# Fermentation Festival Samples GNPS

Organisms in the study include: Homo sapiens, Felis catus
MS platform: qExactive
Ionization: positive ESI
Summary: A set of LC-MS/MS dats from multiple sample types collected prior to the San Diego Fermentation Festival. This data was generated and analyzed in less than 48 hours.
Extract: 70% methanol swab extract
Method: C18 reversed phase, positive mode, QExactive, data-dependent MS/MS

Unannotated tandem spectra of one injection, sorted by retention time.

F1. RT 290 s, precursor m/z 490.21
**Strong [>30%]** 105.0338, 149.0596, 334.0957, 371.0796, 475.1058
**Medium [10-30%]** 267.0535
**Weak [<10%]** 106.0371, 150.0629, 179.0014, 197.0119, 215.0228, 229.0748, 263.0937, 273.0769, 285.0645, 327.0526, 345.0636, 353.0699, 372.0828, 389.0907, 421.1525, 476.1088

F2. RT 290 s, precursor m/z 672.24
**Strong [>30%]** 149.0598, 355.2158, 373.2257, 374.2294
**Medium [10-30%]** 235.0918, 356.2198, 357.2009, 358.2050
**Weak [<10%]** 105.0335, 109.1012, 125.0960, 137.0603, 150.0629, 202.8717, 227.1262, 273.1065, 392.2409, 413.7522, 428.0722

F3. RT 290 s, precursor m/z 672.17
**Strong [>30%]** 149.0594, 373.2256, 374.2295
**Medium [10-30%]** 235.0914, 355.2154, 356.2175, 357.1996, 358.2040
**Weak [<10%]** 105.0337, 109.1016, 123.0801, 147.1853, 150.0628, 197.1895, 227.1269, 236.0965, 536.0652, 572.3287

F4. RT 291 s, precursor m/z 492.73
**Strong [>30%]** 105.0338, 149.0596, 334.0956, 475.1059, 476.1089
**Medium [10-30%]** 106.0371, 150.0630, 335.0984, 371.0796, 372.0834, 477.1109
**Weak [<10%]** 151.0651, 197.0118, 215.0219, 267.0534, 268.0573, 327.0533, 336.0924, 345.0643, 373.0845, 478.1145, 479.0988

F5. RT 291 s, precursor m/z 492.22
**Strong [>30%]** 105.0338, 149.0597, 475.1058, 476.1093
**Medium [10-30%]** 106.0371, 150.0630, 197.0119, 267.0536, 334.0956, 335.0984, 371.0798, 372.0832, 477.1113
**Weak [<10%]** 179.0013, 215.0225, 268.0573, 273.0774, 285.0645, 327.0543, 345.0640, 373.0837, 389.0911

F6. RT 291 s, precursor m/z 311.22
**Strong [>30%]** 107.0859, 109.1015, 119.0856, 123.0806, 133.1011, 137.0961, 151.1117, 155.1066, 275.2002, 293.2108
**Medium [10-30%]** 105.0702, 109.0651, 121.1014, 125.0961, 131.0855, 135.1170, 145.1011, 147.1168, 149.0959, 159.1170, 163.1113, 177.1274

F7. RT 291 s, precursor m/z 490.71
**Strong [>30%]** 105.0338, 149.0596, 334.0957, 371.0797, 475.1058
**Medium [10-30%]** 197.0119, 267.0535
**Weak [<10%]** 106.0371, 150.0630, 179.0014, 215.0226, 229.0743, 273.0772, 281.0753, 285.0641, 327.0533, 345.0643, 353.0688, 372.0825, 389.0901, 397.0947, 476.1095

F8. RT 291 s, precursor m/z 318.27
**Strong [>30%]** 149.0597, 150.0630, 151.0651, 152.0675
**Medium [10-30%]** 105.0338, 106.0372
**Weak [<10%]** 107.0396, 108.0411, 109.1016, 110.1050, 111.1171, 112.1203, 121.1013, 133.1014, 134.1047, 148.1202, 150.1353, 152.1153, 162.1357, 176.1515, 246.2288, 264.2404

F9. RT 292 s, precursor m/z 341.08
**Strong [>30%]** 105.0338, 149.0596
**Medium [10-30%]** 237.0045, 263.0200, 281.0306
**Weak [<10%]** 105.0702, 106.0371, 109.1014, 135.1171, 148.9888, 150.0631, 175.0046, 180.9783, 192.9781, 198.9891, 210.9890, 211.9873, 218.9938, 238.0049, 264.0201, 282.0307, 315.0155

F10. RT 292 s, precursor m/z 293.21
**Strong [>30%]** 151.1117, 293.2107
**Medium [10-30%]** 107.0859, 109.1014, 119.0857, 121.1013, 123.0806, 133.1012, 137.0961, 149.0960, 163.1115, 177.1273, 275.2000
**Weak [<10%]** 105.0702, 131.0854, 135.1167, 145.1009, 147.1170, 155.1066, 159.1165, 165.1273, 223.1327

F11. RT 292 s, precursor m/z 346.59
**Strong [>30%]** 105.0338, 149.0596
**Medium [10-30%]** 220.9922, 247.0078, 273.0235, 291.0340
**Weak [<10%]** 106.0372, 116.9663, 150.0629, 163.0756, 202.9813, 221.9944, 248.0096, 261.0230, 274.0254, 292.0363

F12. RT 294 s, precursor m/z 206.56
**Strong [>30%]** 105.0338, 197.0120
**Medium [10-30%]** 179.0014
**Weak [<10%]** 106.0371, 160.9905, 198.0152
